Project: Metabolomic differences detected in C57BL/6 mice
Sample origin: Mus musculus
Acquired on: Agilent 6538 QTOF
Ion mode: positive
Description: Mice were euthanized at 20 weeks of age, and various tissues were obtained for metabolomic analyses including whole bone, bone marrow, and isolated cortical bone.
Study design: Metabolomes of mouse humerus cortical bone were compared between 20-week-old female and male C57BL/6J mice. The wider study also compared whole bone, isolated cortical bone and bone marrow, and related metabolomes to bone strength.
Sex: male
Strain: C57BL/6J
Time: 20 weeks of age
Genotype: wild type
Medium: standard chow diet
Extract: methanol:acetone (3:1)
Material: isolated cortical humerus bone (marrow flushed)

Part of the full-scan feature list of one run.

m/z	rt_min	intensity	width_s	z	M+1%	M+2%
301.134	22.23	1.5e3	10	-	-	-
132.099	22.23	1.3e3	16	-	-	-
454.861	22.23	1.2e3	19	-	-	-
337.097	22.23	1.2e3	18	-	-	-
305.148	22.25	5.2e3	30	-	-	-
151.121	22.25	3.5e3	16	-	-	-
133.072	22.25	2.4e3	15	-	-	-
206.890	22.25	2.2e3	52	-	-	-
522.594	22.25	1.9e3	11	-	-	-
439.192	22.25	1.4e3	29	-	-	-
328.910	22.25	1.3e3	22	-	-	-
444.830	22.25	1.2e3	14	-	-	-
118.120	22.27	9.6e3	56	-	-	-
199.125	22.27	2.0e3	16	-	-	-
460.262	22.27	1.9e3	40	-	-	-
404.905	22.27	1.7e3	7	-	-	-
355.272	22.27	1.5e3	25	-	-	-
161.101	22.30	3.1e3	27	-	-	-
233.906	22.30	2.4e3	31	-	-	-
175.952	22.30	2.4e3	41	-	-	-
396.897	22.30	1.6e3	19	-	-	-
190.039	22.30	1.3e3	44	-	-	-
190.899	22.32	1.2e3	23	-	-	-
184.883	22.34	8.2e3	50	-	-	-
162.992	22.34	3.4e3	11	-	-	-
289.119	22.34	3.4e3	114	-	-	-
259.108	22.34	2.2e3	37	-	-	-
338.337	22.34	2.0e3	34	-	-	-
165.135	22.34	1.4e3	22	-	-	-
522.586	22.36	2.7e3	31	-	-	-
231.058	22.36	2.0e3	22	-	-	-
315.181	22.36	1.4e3	12	-	-	-
399.305	22.36	1.3e3	38	-	-	-
736.831	22.36	1.3e3	19	-	-	-
427.839	22.36	1.2e3	23	-	-	-
369.880	22.39	1.8e3	45	-	-	-
301.895	22.39	1.5e3	38	-	-	-
385.287	22.39	1.3e3	31	-	-	-
438.187	22.41	4.7e3	15	-	-	-
355.279	22.41	1.3e3	33	-	-	-
